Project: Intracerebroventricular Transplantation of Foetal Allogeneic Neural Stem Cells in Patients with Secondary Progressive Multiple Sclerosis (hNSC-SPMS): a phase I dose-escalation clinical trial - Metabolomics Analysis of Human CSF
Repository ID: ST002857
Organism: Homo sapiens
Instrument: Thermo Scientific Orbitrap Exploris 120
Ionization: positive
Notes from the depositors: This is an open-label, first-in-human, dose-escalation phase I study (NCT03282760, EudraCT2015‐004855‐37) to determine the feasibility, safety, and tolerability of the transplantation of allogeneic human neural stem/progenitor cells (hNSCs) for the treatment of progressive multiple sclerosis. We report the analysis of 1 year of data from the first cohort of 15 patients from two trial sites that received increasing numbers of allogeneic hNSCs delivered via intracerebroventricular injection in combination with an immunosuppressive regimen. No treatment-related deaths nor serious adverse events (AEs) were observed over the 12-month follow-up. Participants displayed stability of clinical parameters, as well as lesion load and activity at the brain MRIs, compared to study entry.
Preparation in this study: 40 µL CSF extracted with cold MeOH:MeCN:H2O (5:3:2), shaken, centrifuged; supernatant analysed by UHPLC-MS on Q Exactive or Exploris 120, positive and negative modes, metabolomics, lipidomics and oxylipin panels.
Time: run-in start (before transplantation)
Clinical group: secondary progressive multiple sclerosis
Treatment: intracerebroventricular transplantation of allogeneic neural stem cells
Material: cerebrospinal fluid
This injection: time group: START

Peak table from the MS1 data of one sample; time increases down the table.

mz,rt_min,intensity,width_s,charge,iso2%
604.9356,0.68,1.4e5,1,-,-
221.9878,0.68,1.3e5,1,-,-
554.7984,0.69,9.3e5,1,-,-
499.0332,0.69,5.8e5,1,-,-
550.8045,0.69,5.4e5,1,-,-
115.0633,0.69,4.0e5,1,-,-
556.7953,0.69,3.5e5,1,-,-
263.0082,0.69,3.3e5,1,-,-
434.8870,0.69,3.2e5,1,-,-
129.0659,0.69,2.6e5,1,-,-
276.1189,0.69,2.1e5,1,-,-
103.0392,0.69,1.8e5,2,-,-
87.0805,0.69,1.7e5,2,-,-
145.0476,0.69,1.4e5,1,-,-
296.9256,0.69,6.8e5,1,-,-
356.8812,0.69,5.2e5,1,-,-
231.1451,0.69,4.3e5,1,-,-
616.9476,0.69,4.1e5,1,-,-
249.1557,0.69,4.0e5,1,-,-
332.0952,0.69,3.4e5,2,-,-
133.0738,0.69,2.6e5,1,-,-
162.9977,0.69,2.4e5,2,-,-
354.0771,0.69,2.2e5,2,-,-
429.0622,0.69,1.9e5,1,-,-
233.0631,0.69,1.9e5,3,-,-
117.0547,0.69,1.7e5,3,-,-
335.0950,0.69,1.4e5,1,-,-
85.0285,0.69,1.3e5,2,-,-
176.0406,0.70,7.5e5,1,-,-
146.1175,0.70,4.6e5,1,-,-
83.0217,0.70,3.7e5,1,-,-
245.1356,0.70,3.0e5,1,-,-
170.0326,0.70,2.6e5,1,-,-
336.0369,0.70,1.8e5,1,-,-
310.1132,0.70,1.8e5,3,-,-
579.1713,0.70,1.7e5,2,-,-
294.9568,0.70,1.4e5,2,-,-
505.1526,0.70,1.0e5,2,-,-
187.0576,0.70,6.4e5,1,-,-
166.0839,0.70,5.0e5,2,-,-
